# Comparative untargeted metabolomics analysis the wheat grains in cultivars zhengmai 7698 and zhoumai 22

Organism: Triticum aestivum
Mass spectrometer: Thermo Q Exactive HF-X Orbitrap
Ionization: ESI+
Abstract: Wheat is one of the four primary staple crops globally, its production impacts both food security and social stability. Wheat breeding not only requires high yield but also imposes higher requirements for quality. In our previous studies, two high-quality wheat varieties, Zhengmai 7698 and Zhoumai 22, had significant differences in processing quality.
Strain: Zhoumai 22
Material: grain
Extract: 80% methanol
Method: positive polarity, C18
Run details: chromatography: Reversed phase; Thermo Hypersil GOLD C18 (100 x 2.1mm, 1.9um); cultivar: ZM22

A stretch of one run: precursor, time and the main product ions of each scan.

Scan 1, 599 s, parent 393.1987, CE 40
mz 325.2113 intens 100
mz 326.2148 intens 10
mz 90.9771 intens 5

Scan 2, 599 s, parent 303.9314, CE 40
mz 213.6317 intens 100
mz 300.9611 intens 26

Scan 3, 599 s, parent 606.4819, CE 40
mz 325.2115 intens 100
mz 216.0392 intens 10
mz 326.2144 intens 9
mz 325.7555 intens 9
mz 216.0187 intens 9
mz 300.9433 intens 8
mz 215.9986 intens 4
mz 57.0707 intens 4
mz 216.0589 intens 4
mz 104.1075 intens 3
mz 95.0865 intens 3
mz 345.0764 intens 3
mz 571.9566 intens 3

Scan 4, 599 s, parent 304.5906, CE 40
mz 214.1202 intens 100
mz 300.9493 intens 20

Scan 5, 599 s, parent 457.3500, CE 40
mz 457.3498 intens 100
mz 301.2539 intens 1
mz 316.2357 intens 1
mz 439.2144 intens 1
mz 261.1320 intens 1
mz 90.9772 intens 1
mz 300.9535 intens 1
mz 319.1927 intens 1
mz 95.0862 intens 1
mz 62.9824 intens 1
mz 337.2744 intens 1
mz 81.0705 intens 1
mz 389.1873 intens 1

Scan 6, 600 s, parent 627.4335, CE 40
mz 325.2113 intens 100
mz 627.4322 intens 7
mz 326.2149 intens 6

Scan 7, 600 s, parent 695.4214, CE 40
mz 325.2112 intens 100
mz 627.4332 intens 14
mz 326.2144 intens 5
mz 393.1982 intens 4
mz 216.0663 intens 3
mz 90.9770 intens 2

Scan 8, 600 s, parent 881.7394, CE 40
mz 319.1947 intens 100
mz 337.2050 intens 73
mz 600.4666 intens 38
mz 300.9554 intens 15
mz 351.2198 intens 6
mz 601.4696 intens 5
mz 338.2105 intens 5
mz 320.1982 intens 4
mz 710.0480 intens 4
mz 360.2177 intens 3
mz 682.3231 intens 2

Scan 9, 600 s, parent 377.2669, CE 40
mz 377.2633 intens 100
mz 319.1948 intens 5
mz 337.2053 intens 4
mz 300.9493 intens 1
mz 56.9653 intens 1
mz 265.0529 intens 1
mz 57.0704 intens 1

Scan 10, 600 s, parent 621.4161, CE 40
mz 621.4150 intens 100
mz 69.0432 intens 2
mz 69.0480 intens 2
mz 300.9854 intens 2
mz 300.9419 intens 2

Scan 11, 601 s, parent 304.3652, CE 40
mz 216.0271 intens 100
mz 300.9646 intens 37

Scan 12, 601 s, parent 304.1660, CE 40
mz 216.0192 intens 100
mz 300.9605 intens 56
mz 216.0517 intens 41

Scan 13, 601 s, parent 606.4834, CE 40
mz 325.2113 intens 100
mz 326.2141 intens 16
mz 300.9466 intens 11
mz 300.9915 intens 6
mz 525.3317 intens 4
mz 197.0999 intens 4
mz 481.0076 intens 4
mz 210.0358 intens 3

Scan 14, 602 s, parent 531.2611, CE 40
mz 531.2601 intens 100
mz 59.0265 intens 3
mz 59.0303 intens 2
mz 515.2294 intens 2
mz 439.2074 intens 1
mz 516.2328 intens 1
mz 198.9742 intens 1

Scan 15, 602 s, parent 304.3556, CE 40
mz 304.2606 intens 100
mz 304.3436 intens 1
mz 304.1792 intens 1
mz 304.1950 intens 1

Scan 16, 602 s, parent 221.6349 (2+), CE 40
mz 58.0659 intens 100
mz 90.9772 intens 49
mz 95.0861 intens 30
mz 81.0705 intens 25
mz 138.0913 intens 19
mz 109.1016 intens 19
mz 67.0549 intens 15
mz 96.0813 intens 13
mz 162.1278 intens 8
mz 123.1167 intens 6
mz 218.0768 intens 6
mz 148.0754 intens 5
mz 160.0758 intens 5
mz 137.1321 intens 5

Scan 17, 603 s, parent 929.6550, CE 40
mz 325.2112 intens 100
mz 627.4333 intens 39
mz 929.6568 intens 17
mz 326.2143 intens 2

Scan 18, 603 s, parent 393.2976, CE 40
mz 325.2112 intens 100
mz 393.2976 intens 20
mz 326.2149 intens 11
mz 90.9772 intens 5

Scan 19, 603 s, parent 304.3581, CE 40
mz 300.9668 intens 100
mz 62.5264 intens 34
mz 219.7494 intens 12

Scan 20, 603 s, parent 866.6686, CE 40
mz 866.6702 intens 100
mz 500.3208 intens 4
mz 300.9495 intens 3
mz 321.2269 intens 2
mz 322.2301 intens 1
mz 286.9910 intens 1
mz 585.4955 intens 1
mz 203.0527 intens 1
mz 86.0970 intens 1
mz 319.1921 intens 1

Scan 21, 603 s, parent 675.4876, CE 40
mz 319.1944 intens 100
mz 337.2049 intens 74
mz 339.2206 intens 58
mz 321.2100 intens 41
mz 675.4890 intens 30
mz 395.2468 intens 24
mz 56.9647 intens 19
mz 351.2207 intens 9
mz 353.2364 intens 6
mz 320.1978 intens 6
mz 338.2095 intens 4
mz 110.9756 intens 4
mz 128.9858 intens 4
mz 340.2238 intens 3

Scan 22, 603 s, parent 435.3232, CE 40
mz 435.3247 intens 100
mz 64.9782 intens 6
mz 300.9417 intens 3
mz 300.9835 intens 2
mz 417.3311 intens 2
mz 421.2985 intens 2
mz 305.2627 intens 1
mz 132.9877 intens 1
mz 319.1928 intens 1
mz 91.9094 intens 1
mz 231.9333 intens 1

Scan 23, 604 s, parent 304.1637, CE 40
mz 215.0623 intens 100
mz 215.0361 intens 32
mz 300.9456 intens 24
mz 300.9851 intens 23
mz 199.7825 intens 12
mz 64.9563 intens 9

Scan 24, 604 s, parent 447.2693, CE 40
mz 379.2822 intens 100
mz 90.9772 intens 34
mz 215.9078 intens 12
mz 380.2861 intens 7
mz 188.0456 intens 6
mz 300.9591 intens 4
mz 313.2037 intens 2
mz 73.0473 intens 2
mz 401.2626 intens 2

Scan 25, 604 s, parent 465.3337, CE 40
mz 214.0530 intens 100
mz 214.0141 intens 57
mz 300.9648 intens 47
mz 421.3040 intens 47
mz 319.1935 intens 36
mz 433.3439 intens 36
mz 337.2042 intens 29

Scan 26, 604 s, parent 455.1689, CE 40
mz 90.9771 intens 100
mz 325.2112 intens 65
mz 387.1818 intens 64
mz 437.2045 intens 26
mz 124.9377 intens 14
mz 388.1846 intens 8
mz 326.2141 intens 6
mz 142.9486 intens 4
mz 214.1423 intens 4
mz 300.9525 intens 3
mz 387.2399 intens 2
mz 214.0972 intens 2

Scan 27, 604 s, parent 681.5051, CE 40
mz 325.2116 intens 100
mz 214.2536 intens 30
mz 326.2149 intens 6
mz 300.9466 intens 5
mz 325.2560 intens 4
mz 300.9870 intens 3
mz 124.9371 intens 3
mz 607.4649 intens 3
mz 82.9457 intens 2

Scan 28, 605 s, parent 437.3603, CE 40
mz 437.3622 intens 100
mz 135.0029 intens 18
mz 80.9483 intens 7
mz 319.1935 intens 4
mz 214.2491 intens 3
mz 422.2984 intens 3
mz 337.2041 intens 3
mz 325.2101 intens 2
mz 303.1183 intens 2
mz 124.9371 intens 2
mz 300.9531 intens 1
mz 301.2079 intens 1
mz 214.2141 intens 1
mz 201.9082 intens 1

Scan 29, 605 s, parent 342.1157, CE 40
mz 342.1162 intens 100
mz 300.9494 intens 2
mz 57.0707 intens 1
mz 283.2632 intens 1
mz 232.0713 intens 1
mz 181.0502 intens 1
mz 57.0342 intens 1
mz 300.9911 intens 1

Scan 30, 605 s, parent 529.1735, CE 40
mz 325.2115 intens 100
mz 437.2040 intens 92
mz 198.9745 intens 84
mz 461.1860 intens 32
mz 393.1989 intens 24
mz 90.9771 intens 21
mz 216.0954 intens 13
mz 124.9377 intens 12
mz 326.2153 intens 5
mz 158.9643 intens 5
mz 226.9520 intens 4
mz 462.1841 intens 2
mz 300.9492 intens 2
mz 216.9848 intens 2

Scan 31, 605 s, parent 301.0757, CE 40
mz 301.0785 intens 100
mz 214.2296 intens 15
mz 283.2834 intens 11
mz 245.0798 intens 8
mz 214.2558 intens 3

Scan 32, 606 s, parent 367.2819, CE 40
mz 367.2827 intens 100
mz 339.2402 intens 70
mz 321.2284 intens 49
mz 84.9603 intens 32
mz 303.2170 intens 12
mz 337.2238 intens 7
mz 322.2277 intens 7
mz 56.9655 intens 6
mz 300.9666 intens 6
mz 338.2368 intens 5
mz 340.2396 intens 5
mz 299.1964 intens 4
mz 319.2146 intens 4
mz 335.1702 intens 4

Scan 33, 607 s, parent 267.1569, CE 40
mz 267.1556 intens 100
mz 249.2480 intens 5
mz 69.0702 intens 4
mz 83.0857 intens 4
mz 81.0704 intens 4
mz 55.0549 intens 3
mz 97.1012 intens 3
mz 84.0890 intens 3
mz 67.0546 intens 3
mz 136.0618 intens 2
mz 82.0734 intens 2
mz 98.1043 intens 2
mz 57.0706 intens 2
mz 184.0738 intens 2

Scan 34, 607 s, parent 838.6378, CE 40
mz 838.6387 intens 100
mz 300.9556 intens 4
mz 86.0967 intens 4
mz 146.9815 intens 4
mz 500.3193 intens 4
mz 161.8115 intens 2
mz 782.0530 intens 1
mz 201.1521 intens 1

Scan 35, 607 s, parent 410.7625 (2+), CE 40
mz 319.1945 intens 100
mz 502.3293 intens 75
mz 337.2054 intens 71
mz 86.0970 intens 49
mz 504.3432 intens 21
mz 339.2205 intens 17
mz 163.0158 intens 17
mz 503.3337 intens 16
mz 125.0001 intens 16
mz 321.2101 intens 14
mz 81.0705 intens 13
mz 320.1978 intens 12
mz 338.2076 intens 11
mz 95.0861 intens 10

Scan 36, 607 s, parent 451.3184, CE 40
mz 451.3195 intens 100
mz 325.2107 intens 10
mz 215.0679 intens 8
mz 80.9484 intens 6
mz 300.9648 intens 2
mz 90.9771 intens 2
mz 326.2151 intens 1
mz 319.1956 intens 1
mz 383.1722 intens 1
mz 311.8688 intens 1
mz 64.9781 intens 1
mz 116.9017 intens 1

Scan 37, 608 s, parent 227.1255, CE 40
mz 90.9770 intens 100
mz 158.9642 intens 20
mz 227.1231 intens 5

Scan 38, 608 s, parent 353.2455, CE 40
mz 339.2182 intens 100
mz 321.2090 intens 66
mz 300.9653 intens 33
mz 56.9655 intens 25
mz 90.9771 intens 12
mz 80.9484 intens 11
mz 340.2251 intens 10
mz 322.2134 intens 9

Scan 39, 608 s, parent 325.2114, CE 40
mz 325.2113 intens 100
mz 216.5161 intens 3
mz 300.9716 intens 1

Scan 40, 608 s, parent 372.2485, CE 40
mz 90.9771 intens 100
mz 304.2612 intens 39
mz 73.0475 intens 19
mz 91.0580 intens 18
mz 359.0287 intens 14
mz 356.0715 intens 12
mz 217.2569 intens 9
mz 286.0099 intens 7
mz 357.0675 intens 7
mz 269.9786 intens 6
mz 217.2313 intens 5
mz 285.0100 intens 4
mz 81.0700 intens 3
mz 64.9780 intens 3

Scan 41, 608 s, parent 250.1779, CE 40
mz 250.1777 intens 100
mz 179.1615 intens 1
mz 84.9600 intens 1
mz 90.9771 intens 1
mz 72.0137 intens 1
mz 219.0480 intens 1
mz 93.0786 intens 1

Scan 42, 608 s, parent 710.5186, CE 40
mz 710.5177 intens 100
mz 484.3242 intens 3
mz 78.9430 intens 3
mz 300.9431 intens 2
mz 78.9483 intens 2
mz 598.4876 intens 2
mz 300.9799 intens 2
mz 432.9351 intens 1
mz 116.9762 intens 1
mz 79.0546 intens 1
mz 298.6858 intens 1
mz 161.0481 intens 1
mz 269.7707 intens 1

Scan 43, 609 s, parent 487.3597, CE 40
mz 487.3605 intens 100
mz 214.0863 intens 6
mz 214.0602 intens 6
mz 90.9771 intens 6
mz 350.8920 intens 4
mz 375.1720 intens 4
mz 263.0471 intens 4
mz 288.9231 intens 3
mz 319.1093 intens 3
mz 57.0705 intens 2
mz 431.2351 intens 2
mz 220.9351 intens 2
mz 300.9824 intens 2
mz 62.9825 intens 1

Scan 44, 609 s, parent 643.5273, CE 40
mz 643.5272 intens 100
mz 463.2200 intens 8
mz 286.9907 intens 5
mz 216.0914 intens 4
mz 300.9750 intens 1
mz 464.2223 intens 1
mz 124.9376 intens 1

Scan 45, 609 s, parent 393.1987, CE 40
mz 325.2112 intens 100
mz 326.2144 intens 10
mz 365.2557 intens 5
mz 90.9790 intens 5
mz 347.2441 intens 3
mz 300.9493 intens 3

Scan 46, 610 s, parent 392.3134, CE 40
mz 392.3136 intens 100
mz 325.2112 intens 86
mz 364.2523 intens 30
mz 346.2415 intens 20
mz 84.9602 intens 10
mz 213.7991 intens 6
mz 90.9771 intens 5
mz 213.7726 intens 4
mz 365.2562 intens 3
mz 362.2359 intens 3
mz 96.9840 intens 3
mz 347.2465 intens 3
mz 56.9655 intens 2
mz 344.2260 intens 2

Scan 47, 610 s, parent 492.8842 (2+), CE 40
mz 288.9220 intens 100
mz 90.9771 intens 64
mz 220.9347 intens 45
mz 356.9082 intens 10
mz 300.9477 intens 7
mz 158.9644 intens 4
mz 709.5421 intens 3
mz 300.9895 intens 3
mz 226.9520 intens 3
mz 135.0033 intens 3
mz 109.1016 intens 2

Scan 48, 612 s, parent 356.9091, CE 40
mz 90.9771 intens 100
mz 288.9217 intens 66
mz 220.9346 intens 56
mz 73.0475 intens 12
mz 91.0578 intens 12
mz 216.9166 intens 10
mz 287.0070 intens 6
mz 325.2072 intens 5
mz 300.9663 intens 4
mz 107.0520 intens 4
mz 95.0854 intens 4
mz 265.2503 intens 3
mz 216.8914 intens 3
mz 121.1009 intens 3

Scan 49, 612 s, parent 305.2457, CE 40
mz 300.9769 intens 100
mz 90.9770 intens 59
mz 98.0602 intens 48

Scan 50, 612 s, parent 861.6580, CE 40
mz 861.6607 intens 100
mz 300.9792 intens 8
mz 177.0551 intens 8
mz 465.2823 intens 5
mz 145.0285 intens 4
mz 329.0283 intens 4
mz 711.1918 intens 3
mz 273.0740 intens 3
mz 572.4450 intens 2
mz 95.0859 intens 2
mz 812.7401 intens 2
mz 301.6718 intens 2
mz 65.0042 intens 2
mz 100.0434 intens 2

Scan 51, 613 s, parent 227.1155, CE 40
mz 90.9770 intens 100
mz 158.9642 intens 20
mz 213.9299 intens 2

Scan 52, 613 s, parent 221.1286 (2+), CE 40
mz 90.9771 intens 100
mz 221.1288 intens 73
mz 58.0659 intens 14
mz 138.0916 intens 4
mz 213.7787 intens 3
mz 96.0812 intens 3
mz 213.8051 intens 3

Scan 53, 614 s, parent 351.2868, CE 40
mz 319.1943 intens 100
mz 337.2047 intens 76
mz 351.2897 intens 27
mz 56.9655 intens 18
mz 90.9770 intens 17
mz 320.1957 intens 11
mz 282.9046 intens 9
mz 338.2077 intens 8
mz 300.9791 intens 5
mz 110.9754 intens 5
mz 338.2416 intens 4
mz 97.9679 intens 3
mz 71.9524 intens 3
mz 322.9135 intens 3

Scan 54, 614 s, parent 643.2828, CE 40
mz 463.2192 intens 100
mz 286.9904 intens 59
mz 643.2891 intens 35
mz 300.9595 intens 14
mz 124.9371 intens 10
mz 464.2234 intens 6

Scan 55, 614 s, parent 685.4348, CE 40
mz 685.4360 intens 100
mz 300.9647 intens 14
mz 597.3759 intens 3
mz 385.9514 intens 2
mz 570.7988 intens 2
mz 679.5106 intens 2

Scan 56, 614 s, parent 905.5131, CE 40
mz 286.9906 intens 100
mz 905.5102 intens 42
mz 268.9803 intens 9
mz 124.9374 intens 6
mz 300.9410 intens 5
mz 463.2193 intens 4
mz 461.2048 intens 4
mz 95.0860 intens 4
mz 305.0002 intens 4
mz 142.9476 intens 3
mz 81.0704 intens 3
mz 623.5021 intens 3
mz 83.0861 intens 3
mz 67.0549 intens 3

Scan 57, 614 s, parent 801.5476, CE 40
mz 801.5476 intens 100
mz 184.0734 intens 14
mz 300.9422 intens 6
mz 86.0967 intens 5
mz 462.2077 intens 5
mz 461.2027 intens 5
mz 300.9839 intens 5
mz 124.9377 intens 5
mz 710.6070 intens 4
mz 124.9996 intens 4
mz 89.0568 intens 3
mz 185.0773 intens 3
mz 142.9478 intens 2
mz 304.7559 intens 2

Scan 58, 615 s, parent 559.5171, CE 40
mz 559.5167 intens 100
mz 300.9686 intens 1

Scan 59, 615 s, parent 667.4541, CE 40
mz 214.1287 intens 100
mz 599.4298 intens 61
mz 300.9769 intens 21
mz 317.2083 intens 14
mz 621.4047 intens 12
mz 373.2340 intens 12
mz 600.4275 intens 11
mz 256.1945 intens 7
mz 542.3763 intens 7
mz 195.8215 intens 7

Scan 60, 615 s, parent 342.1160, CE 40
mz 342.1161 intens 100
mz 216.8475 intens 2
mz 90.9773 intens 2
mz 216.8735 intens 1
mz 328.2262 intens 1
mz 57.0706 intens 1
mz 300.9478 intens 1

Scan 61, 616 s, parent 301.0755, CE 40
mz 301.0781 intens 100
mz 214.2293 intens 18
mz 283.2832 intens 8
mz 245.0791 intens 6
mz 95.0853 intens 2

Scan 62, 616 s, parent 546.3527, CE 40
mz 487.2796 intens 100
mz 146.9818 intens 94
mz 86.0970 intens 51
mz 57.0707 intens 32
mz 341.3049 intens 29
mz 71.0862 intens 22
mz 85.1017 intens 13
mz 300.9560 intens 11
mz 95.0860 intens 11
mz 104.1073 intens 10
mz 57.0344 intens 8
mz 81.0705 intens 8
mz 71.0738 intens 8
mz 69.0707 intens 7

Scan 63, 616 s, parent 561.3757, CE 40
mz 561.3823 intens 100
mz 288.9221 intens 45
mz 90.9771 intens 32
mz 220.9347 intens 18
mz 249.1093 intens 15
mz 305.1350 intens 4
mz 356.9105 intens 3
mz 300.9837 intens 3

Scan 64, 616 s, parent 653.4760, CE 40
mz 653.4752 intens 100
mz 300.9779 intens 4
mz 298.6949 intens 2
mz 455.4011 intens 2
mz 79.0592 intens 1
mz 108.9570 intens 1

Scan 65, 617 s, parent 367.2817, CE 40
mz 367.2818 intens 100
mz 215.9557 intens 4
mz 300.9745 intens 1
mz 339.2407 intens 1
mz 321.2285 intens 1

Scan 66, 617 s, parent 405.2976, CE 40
mz 405.2964 intens 100
mz 64.9781 intens 5
mz 200.9528 intens 5
mz 215.2536 intens 3
mz 360.3231 intens 1
mz 215.2281 intens 1
mz 300.9781 intens 1
mz 300.9424 intens 1
mz 90.9767 intens 1
mz 341.2512 intens 1
mz 86.0971 intens 1

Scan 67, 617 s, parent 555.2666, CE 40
mz 198.9744 intens 100
mz 463.2194 intens 95
mz 555.2662 intens 91
mz 124.9376 intens 13
mz 214.0581 intens 13
mz 90.9770 intens 5
mz 288.9215 intens 4
mz 300.9744 intens 3
mz 350.8917 intens 3
mz 464.2218 intens 3
mz 537.2560 intens 3
mz 418.8783 intens 3

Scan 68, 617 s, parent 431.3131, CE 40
mz 226.9515 intens 100
mz 90.9770 intens 100
mz 158.9641 intens 41
mz 431.3130 intens 27
mz 227.9550 intens 3

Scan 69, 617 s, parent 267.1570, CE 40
mz 267.1550 intens 100
mz 136.0616 intens 3
mz 62.9820 intens 2
mz 67.0545 intens 2
mz 69.0704 intens 2
mz 103.9678 intens 2
mz 97.0993 intens 2
mz 81.0704 intens 2

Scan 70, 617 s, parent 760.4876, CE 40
mz 184.0733 intens 100
mz 86.0970 intens 21
mz 125.0000 intens 17
mz 437.2039 intens 10
mz 124.9377 intens 4
mz 60.0815 intens 4
mz 185.0771 intens 3
mz 98.9846 intens 2

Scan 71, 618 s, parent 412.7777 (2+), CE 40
mz 339.2209 intens 100
mz 504.3448 intens 74
mz 321.2103 intens 66
mz 86.0970 intens 46
mz 301.1417 intens 22
mz 505.3477 intens 20
mz 340.2240 intens 19
mz 163.0155 intens 17
mz 215.8138 intens 15
mz 125.0000 intens 14
mz 97.0653 intens 13
mz 109.0652 intens 12
mz 189.0163 intens 11
mz 322.2148 intens 11

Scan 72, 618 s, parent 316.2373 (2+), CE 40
mz 316.2332 intens 100
mz 319.1942 intens 47
mz 337.2055 intens 36
mz 214.1438 intens 34
mz 313.2046 intens 21
mz 57.0707 intens 20
mz 56.9656 intens 18
mz 197.1192 intens 17
mz 81.0705 intens 14
mz 67.0548 intens 13
mz 95.0862 intens 13
mz 71.0862 intens 10
mz 149.0123 intens 10
mz 320.1977 intens 9

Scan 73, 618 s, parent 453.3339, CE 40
mz 453.3406 intens 100
mz 62.9825 intens 44
mz 95.0857 intens 8
mz 300.9453 intens 4
mz 435.3229 intens 2
mz 385.1830 intens 2
mz 317.2093 intens 2
mz 64.9783 intens 2
mz 65.0973 intens 2
mz 90.9776 intens 2

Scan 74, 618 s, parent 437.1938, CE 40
mz 437.1920 intens 100
mz 301.2113 intens 26
mz 90.9773 intens 9
mz 369.1997 intens 5
mz 214.2658 intens 4
mz 300.9640 intens 2
mz 302.2117 intens 1
mz 403.8029 intens 1
mz 152.9655 intens 1
mz 50.9045 intens 1
mz 301.2499 intens 1

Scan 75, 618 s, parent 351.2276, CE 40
mz 351.2262 intens 100
mz 319.1944 intens 21
mz 337.2049 intens 16
mz 90.9771 intens 5
mz 56.9656 intens 3
mz 282.9046 intens 3
mz 217.9309 intens 2
mz 320.1965 intens 2
mz 220.9352 intens 2
mz 338.2075 intens 2
mz 217.9057 intens 1
mz 110.9753 intens 1
mz 218.8683 intens 1
mz 97.9677 intens 1

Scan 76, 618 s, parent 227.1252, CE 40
mz 90.9770 intens 100
mz 158.9641 intens 18
mz 227.1251 intens 5

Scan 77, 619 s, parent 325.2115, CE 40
mz 325.2111 intens 100
mz 311.1891 intens 2
mz 293.1787 intens 1
mz 216.0763 intens 1
mz 56.9655 intens 1
mz 176.1067 intens 1
mz 300.9574 intens 1
mz 62.0607 intens 1
mz 95.0858 intens 1

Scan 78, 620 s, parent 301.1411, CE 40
mz 301.1416 intens 100
mz 245.0788 intens 2

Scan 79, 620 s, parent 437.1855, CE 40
mz 301.2115 intens 100
mz 437.1917 intens 54
mz 90.9772 intens 36
mz 369.1990 intens 19
mz 302.2150 intens 5
mz 158.9645 intens 4
mz 216.2081 intens 3

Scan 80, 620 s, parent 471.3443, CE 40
mz 471.3463 intens 100
mz 214.0059 intens 7
mz 403.1741 intens 2
mz 213.9699 intens 2
mz 214.0427 intens 2
mz 90.9769 intens 2
mz 300.9751 intens 2
mz 62.9825 intens 2
mz 142.9383 intens 2
mz 81.0704 intens 1
mz 64.9780 intens 1
mz 213.8712 intens 1
mz 84.0330 intens 1
mz 263.2032 intens 1

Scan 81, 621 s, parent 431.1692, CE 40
mz 90.9771 intens 100
mz 226.9516 intens 50
mz 158.9642 intens 20
mz 431.1694 intens 20
mz 301.2115 intens 16
mz 363.1818 intens 2

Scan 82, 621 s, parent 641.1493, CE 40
mz 301.2118 intens 100
mz 90.9772 intens 74
mz 437.1864 intens 67
mz 226.9514 intens 26
mz 300.9625 intens 14
mz 369.1972 intens 12
mz 158.9649 intens 10
mz 573.4189 intens 10
mz 438.1900 intens 7
mz 301.2513 intens 5
mz 302.2178 intens 5
mz 513.2978 intens 3
mz 52.9032 intens 2

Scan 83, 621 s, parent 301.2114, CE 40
mz 301.2111 intens 100
mz 213.9509 intens 4

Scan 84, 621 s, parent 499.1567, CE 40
mz 90.9771 intens 100
mz 431.1694 intens 99
mz 226.9517 intens 28
mz 499.1511 intens 28
mz 301.2114 intens 24
mz 214.9296 intens 12
mz 158.9641 intens 10
mz 184.0742 intens 3
mz 432.1693 intens 3
mz 220.9343 intens 2
mz 104.1070 intens 2

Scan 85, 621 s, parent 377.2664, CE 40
mz 377.2650 intens 100
mz 335.2476 intens 60
mz 317.2366 intens 32
mz 349.1887 intens 8
mz 331.1766 intens 7
mz 349.2628 intens 6
mz 300.9591 intens 6
mz 174.9901 intens 6
mz 299.2247 intens 5
mz 331.2525 intens 5
mz 189.0062 intens 5
mz 334.2523 intens 4
mz 345.2066 intens 4
mz 281.2184 intens 4

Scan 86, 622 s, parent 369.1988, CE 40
mz 301.2114 intens 100
mz 90.9772 intens 16
mz 302.2151 intens 7

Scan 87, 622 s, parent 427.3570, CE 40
mz 427.3622 intens 100
mz 97.0652 intens 92
mz 109.0651 intens 81
mz 95.0860 intens 41
mz 81.0705 intens 34
mz 109.1015 intens 33
mz 271.2056 intens 27
mz 409.3476 intens 23
mz 137.1326 intens 20
mz 299.2366 intens 16
mz 107.0858 intens 16
mz 69.0705 intens 16
mz 80.9485 intens 14
mz 67.0549 intens 14

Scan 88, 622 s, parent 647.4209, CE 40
mz 301.2115 intens 100
mz 579.4337 intens 22
mz 369.1994 intens 9
mz 90.9772 intens 8
mz 302.2159 intens 4
mz 214.9568 intens 4
mz 580.4366 intens 2

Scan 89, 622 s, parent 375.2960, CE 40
mz 333.2485 intens 100
mz 315.2381 intens 59
mz 334.2509 intens 18
mz 347.2642 intens 12
mz 316.2407 intens 11
mz 297.2276 intens 10
mz 279.2171 intens 9
mz 329.2532 intens 7
mz 77.0090 intens 5
mz 329.1794 intens 5
mz 295.2120 intens 4
mz 58.9985 intens 3
mz 348.2663 intens 3
mz 347.1911 intens 2

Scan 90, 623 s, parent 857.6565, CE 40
mz 301.2113 intens 100
mz 579.4332 intens 46
mz 857.6517 intens 22
mz 184.0735 intens 4
mz 302.2154 intens 3
mz 580.4402 intens 2

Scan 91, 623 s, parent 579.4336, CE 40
mz 301.2111 intens 100
mz 579.4335 intens 10
mz 302.2137 intens 2
